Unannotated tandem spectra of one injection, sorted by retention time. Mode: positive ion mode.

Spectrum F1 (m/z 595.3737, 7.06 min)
strong (>30%): 595.3720
medium (5-30%): 89.0623 133.0889 592.3640 592.8646 593.3671
weak (<5%): 121.0671 144.0805 147.0836 149.0993 165.0951 166.0950 177.1155 247.2105 291.2373 407.2132 451.2394 495.2665

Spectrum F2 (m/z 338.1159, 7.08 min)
strong (>30%): 105.0362 338.1132
medium (5-30%): 163.0775

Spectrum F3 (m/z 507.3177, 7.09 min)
strong (>30%): 507.3217
medium (5-30%): 85.1033 89.0625 121.0675 133.0891 149.0627 433.2018 504.3056 504.8063 505.3154
weak (<5%): 105.0358 147.0828 247.2121 435.2014 437.1918 451.2130 452.2091 453.2069

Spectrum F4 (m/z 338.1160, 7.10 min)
strong (>30%): 338.1155
medium (5-30%): 105.0352 109.1028

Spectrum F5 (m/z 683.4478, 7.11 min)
strong (>30%): 683.4497
medium (5-30%): 337.1116 365.1447 366.1483
weak (<5%): 89.0628 121.0674 133.0892 144.0792 166.0966 177.1163 221.1422 247.2134 291.2380 338.1166 367.1507 385.1871 680.4202 680.9189

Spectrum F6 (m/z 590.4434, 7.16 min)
strong (>30%): 89.0626 121.0679 133.0897 165.0961 177.1170 247.2135 291.2422
medium (5-30%): 87.0474 135.0822 147.0835 149.1009 209.1233 248.2138 292.2429 407.2184 447.2764 573.4213 587.3976

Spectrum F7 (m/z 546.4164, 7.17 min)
strong (>30%): 89.0626 121.0689 133.0897 165.0971 177.1168 247.2114 291.2426 337.1148
medium (5-30%): 147.0841 163.0809 209.1243 233.0853 338.1200 403.2480 415.1927 433.2015 451.2227 529.3884

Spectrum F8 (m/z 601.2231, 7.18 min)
strong (>30%): 601.2233
medium (5-30%): 233.0853 381.1064 382.1097
weak (<5%): 89.0625 105.0366 133.0905 149.0632 163.0787 177.1199 234.0882 261.1179 305.2556 365.1475 383.1112 479.1841 480.1859 599.3738

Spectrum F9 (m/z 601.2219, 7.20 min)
strong (>30%): 601.2220
medium (5-30%): 233.0842 381.1058 479.1810
weak (<5%): 89.0631 133.0893 149.0635 163.0796 177.1149 234.0871 261.1152 261.2281 365.1466 382.1082 421.1359 480.1851 481.1892 599.3765

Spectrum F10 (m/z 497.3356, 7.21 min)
strong (>30%): 497.3345
medium (5-30%): 89.0623 133.0899 177.1177 433.2055 494.3239 494.8302 495.3338
weak (<5%): 144.0789 147.1201 241.2228 251.0868 333.1958 397.1874 415.1992 451.2148 472.8210 495.3046

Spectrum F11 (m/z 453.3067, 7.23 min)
strong (>30%): 450.2991 450.7979 453.3057
medium (5-30%): 89.0629 133.0895 277.1072 451.3025
weak (<5%): 73.0323 87.0475 149.0610 161.0666 177.1178 205.0578 207.0609 233.0771 251.0852 437.2426 451.7943

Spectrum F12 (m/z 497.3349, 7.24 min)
strong (>30%): 497.3337
medium (5-30%): 89.0625 133.0898 433.2040 494.3254 494.8284 495.3298
weak (<5%): 85.1056 144.0816 166.0943 177.1158 241.2236 251.0847 277.1034 289.1659 415.1960 419.2370 451.2163

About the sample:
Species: Homo sapiens
MS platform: maXis
Preparation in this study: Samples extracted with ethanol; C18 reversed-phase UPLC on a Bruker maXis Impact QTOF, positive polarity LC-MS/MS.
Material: oral cavity swab
Method: C18 RP-UPLC maXis Impact positive mode
Clinical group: healthy late preterm infant
